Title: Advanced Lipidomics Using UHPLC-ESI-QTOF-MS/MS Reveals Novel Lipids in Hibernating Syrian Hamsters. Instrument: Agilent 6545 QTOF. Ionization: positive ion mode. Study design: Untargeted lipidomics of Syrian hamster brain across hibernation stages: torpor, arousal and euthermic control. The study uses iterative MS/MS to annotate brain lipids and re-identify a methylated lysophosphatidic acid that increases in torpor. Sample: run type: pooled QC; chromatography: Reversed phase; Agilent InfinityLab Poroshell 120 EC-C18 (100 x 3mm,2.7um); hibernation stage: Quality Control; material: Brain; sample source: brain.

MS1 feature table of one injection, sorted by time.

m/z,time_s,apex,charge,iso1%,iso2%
856.616,515,1.5e3,1,50,-
890.480,515,1.1e3,-,-,-
850.450,515,1.1e3,1,48,-
214.253,515,9.2e2,-,-,-
430.383,516,5.2e3,-,-,-
912.638,516,3.0e3,1,67,19
980.438,516,2.1e3,1,56,30
815.563,516,2.0e3,-,-,-
972.492,516,8.7e2,1,54,-
178.123,516,8.2e2,-,-,-
774.586,517,2.1e3,1,38,-
837.596,517,1.4e3,-,-,-
822.503,517,1.3e3,-,-,-
167.154,517,1.0e3,-,-,-
493.422,517,8.8e2,-,-,-
445.368,518,5.4e3,1,28,-
824.626,518,4.4e3,1,53,16
890.654,518,2.3e3,1,53,-
764.615,518,9.5e2,1,52,-
152.107,518,9.4e2,-,-,-
102.092,518,7.7e2,-,-,-
124.112,519,1.6e3,-,-,-
865.579,519,1.1e3,-,-,-
388.317,519,9.3e2,-,-,-
172.115,519,8.4e2,-,-,-
453.398,519,8.2e2,-,-,-
210.196,519,7.8e2,-,-,-
860.540,520,4.9e3,1,52,-
887.561,520,4.0e3,1,46,21
754.539,520,1.9e3,1,50,-
904.503,520,1.7e3,1,50,-
442.337,520,1.5e3,-,-,-
752.660,520,7.8e2,-,-,-
986.506,520,7.8e2,-,-,-
419.275,520,7.7e2,-,-,-
312.362,520,7.3e2,-,-,-
882.522,521,2.2e3,1,67,22
930.605,521,1.2e3,-,-,-
909.542,522,1.7e3,1,69,-
369.384,522,1.5e3,-,-,-
794.649,522,1.3e3,-,-,-
140.126,522,1.1e3,-,-,-
704.522,523,1.6e3,1,46,-
740.555,523,1.0e3,-,-,-
798.654,523,9.8e2,1,54,-
812.660,524,1.6e3,1,56,-
287.208,524,9.5e2,-,-,-
450.341,524,9.1e2,-,-,-
131.162,524,7.5e2,-,-,-
830.638,525,6.1e3,1,54,-
776.626,525,4.7e3,1,48,11
916.497,525,1.1e3,1,47,-
856.582,525,9.3e2,1,61,-
631.565,525,8.7e2,-,-,-
743.581,525,8.5e2,-,-,-
463.316,525,7.8e2,-,-,-
674.512,526,3.5e3,1,52,-
415.274,526,1.8e3,-,-,-
758.650,526,1.7e3,1,64,-
184.170,526,1.2e3,-,-,-
781.583,526,1.2e3,-,-,-
926.504,526,1.2e3,1,37,-
876.466,526,7.5e2,-,-,-
818.605,527,4.4e3,1,51,21
410.324,527,2.0e3,-,-,-
1006.454,527,1.9e3,1,54,-
860.496,527,1.7e3,1,49,-
461.286,527,1.5e3,-,-,-
1548.077,527,1.3e3,1,86,50
804.554,527,1.0e3,-,-,-
876.658,527,1.0e3,1,62,-
903.487,527,9.3e2,-,-,-
802.557,527,9.3e2,1,56,-
780.631,527,7.8e2,-,-,-
471.323,527,7.2e2,-,-,-
868.653,528,6.3e3,1,56,18
892.653,528,5.8e3,1,52,18
900.509,528,3.2e3,1,57,20
741.598,528,2.4e3,1,49,-
837.614,528,1.8e3,1,60,-
350.326,528,8.6e2,-,-,-
806.646,528,8.3e2,-,-,-
801.547,528,8.2e2,-,-,-
998.507,528,7.7e2,-,-,-
936.679,528,7.6e2,-,-,-
143.125,528,7.5e2,-,-,-
782.557,529,8.0e3,1,46,-
443.305,529,6.5e3,-,-,-
813.618,529,5.9e3,1,49,15
848.583,529,3.2e3,1,46,-
564.534,529,1.4e3,1,44,-
812.501,529,1.2e3,1,55,-
254.139,529,7.4e2,-,-,-
742.538,530,7.6e3,-,-,-
582.546,530,1.4e3,-,-,-
583.548,530,8.8e2,-,-,-
228.178,530,7.9e2,-,-,-
860.617,530,7.5e2,-,-,-
615.487,530,7.4e2,-,-,-
801.594,530,7.3e2,-,-,-
